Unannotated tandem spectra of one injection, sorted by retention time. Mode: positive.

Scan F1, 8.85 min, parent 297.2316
[297.2314,1.00]
[233.9002,0.27]
[235.9734,0.07]
[232.8995,0.07]
[276.2797,0.07]
[98.8804,0.06]
[161.0934,0.06]

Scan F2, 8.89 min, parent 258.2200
[251.1002,1.00]
[191.9096,0.98]
[195.1893,0.93]
[246.0009,0.90]
[52.0546,0.71]

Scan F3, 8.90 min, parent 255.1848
[255.1854,1.00]
[223.0122,0.02]
[225.2803,0.02]
[231.9003,0.02]
[66.0423,0.02]
[58.0789,0.02]

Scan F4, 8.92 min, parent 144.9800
[121.9660,1.00]
[62.9294,0.19]
[103.9555,0.13]
[144.9823,0.04]
[120.9646,0.03]
[60.0448,0.02]

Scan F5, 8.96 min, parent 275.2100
[275.2114,1.00]
[176.1428,0.11]
[93.8848,0.05]

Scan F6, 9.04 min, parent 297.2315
[297.2323,1.00]
[233.8991,0.29]
[87.9769,0.08]
[243.2545,0.07]
[66.9960,0.07]
[82.0122,0.06]

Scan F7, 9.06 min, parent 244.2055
[244.2077,1.00]
[59.0183,0.04]
[67.0972,0.03]

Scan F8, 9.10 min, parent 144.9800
[121.9660,1.00]
[62.9294,0.18]
[103.9554,0.12]
[144.9820,0.04]
[120.9651,0.03]

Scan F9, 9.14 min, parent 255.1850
[255.1855,1.00]
[69.0560,0.02]
[82.9732,0.02]

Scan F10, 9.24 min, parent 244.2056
[244.2076,1.00]
[200.7803,0.06]
[182.9011,0.06]
[154.8458,0.05]

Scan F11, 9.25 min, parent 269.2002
[269.2007,1.00]
[111.0192,0.04]
[120.1076,0.03]
[162.1065,0.03]
[57.0352,0.02]

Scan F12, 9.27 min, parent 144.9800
[121.9660,1.00]
[62.9294,0.18]
[103.9555,0.13]
[144.9821,0.04]
[120.9648,0.04]

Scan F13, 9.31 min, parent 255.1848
[255.1855,1.00]
[200.2016,0.03]
[51.9464,0.03]
[70.0978,0.02]
[50.9309,0.02]

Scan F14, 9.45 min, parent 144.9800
[121.9660,1.00]
[62.9294,0.19]
[103.9555,0.15]
[144.9822,0.05]
[120.9648,0.03]

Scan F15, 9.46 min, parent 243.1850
[243.1850,1.00]
[173.9297,0.04]
[71.0519,0.04]

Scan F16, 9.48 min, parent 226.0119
[100.8511,1.00]
[68.9450,0.81]

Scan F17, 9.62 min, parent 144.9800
[121.9660,1.00]
[62.9293,0.20]
[103.9555,0.14]
[120.9648,0.05]
[144.9822,0.03]

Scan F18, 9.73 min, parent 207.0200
[115.9640,1.00]
[133.9744,0.26]
[184.0013,0.11]
[116.9717,0.06]
[165.9912,0.05]
[156.9906,0.02]

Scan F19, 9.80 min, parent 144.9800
[121.9660,1.00]
[62.9294,0.20]
[103.9554,0.12]
[120.9652,0.04]
[144.9826,0.04]

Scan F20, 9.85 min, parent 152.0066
[88.0042,1.00]
[97.0095,0.63]
[115.9638,0.29]
[133.9749,0.25]
[100.0137,0.21]

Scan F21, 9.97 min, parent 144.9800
[121.9660,1.00]
[62.9295,0.17]
[103.9553,0.14]
[120.9648,0.04]

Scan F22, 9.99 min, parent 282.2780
[282.2779,1.00]
[184.9760,0.02]

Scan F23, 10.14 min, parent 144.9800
[121.9660,1.00]
[62.9295,0.18]
[103.9555,0.15]
[144.9819,0.05]
[120.9648,0.02]

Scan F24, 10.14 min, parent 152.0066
[88.0044,1.00]
[68.0497,0.22]
[133.9749,0.19]
[89.0021,0.17]
[85.9502,0.13]

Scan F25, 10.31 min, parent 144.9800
[121.9661,1.00]
[62.9294,0.19]
[103.9558,0.12]
[144.9823,0.03]

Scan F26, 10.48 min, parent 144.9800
[121.9661,1.00]
[62.9294,0.19]
[103.9555,0.13]
[144.9820,0.03]

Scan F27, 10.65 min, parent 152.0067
[88.0042,1.00]
[97.0095,0.89]
[89.0018,0.29]
[133.9742,0.25]
[115.9637,0.25]
[130.9721,0.24]
[53.0014,0.17]

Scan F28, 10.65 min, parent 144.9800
[121.9661,1.00]
[62.9294,0.18]
[103.9556,0.14]
[144.9820,0.03]
[103.9619,0.02]

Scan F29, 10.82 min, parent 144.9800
[121.9660,1.00]
[62.9295,0.23]
[103.9557,0.13]
[144.9821,0.03]

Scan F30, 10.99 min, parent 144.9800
[121.9660,1.00]
[62.9294,0.20]
[103.9556,0.14]
[120.9648,0.02]

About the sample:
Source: Rattus norvegicus
Mass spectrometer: Q Exactive
Preparation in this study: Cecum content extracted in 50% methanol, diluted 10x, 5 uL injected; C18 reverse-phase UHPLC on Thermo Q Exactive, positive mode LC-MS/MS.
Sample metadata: setting: site MI; extract: 50% MeOH; method: C18 reverse phase, positive mode, Q Exactive; material: cecum
Title: CMI - SEED - Cecum Metabolomics
Accession: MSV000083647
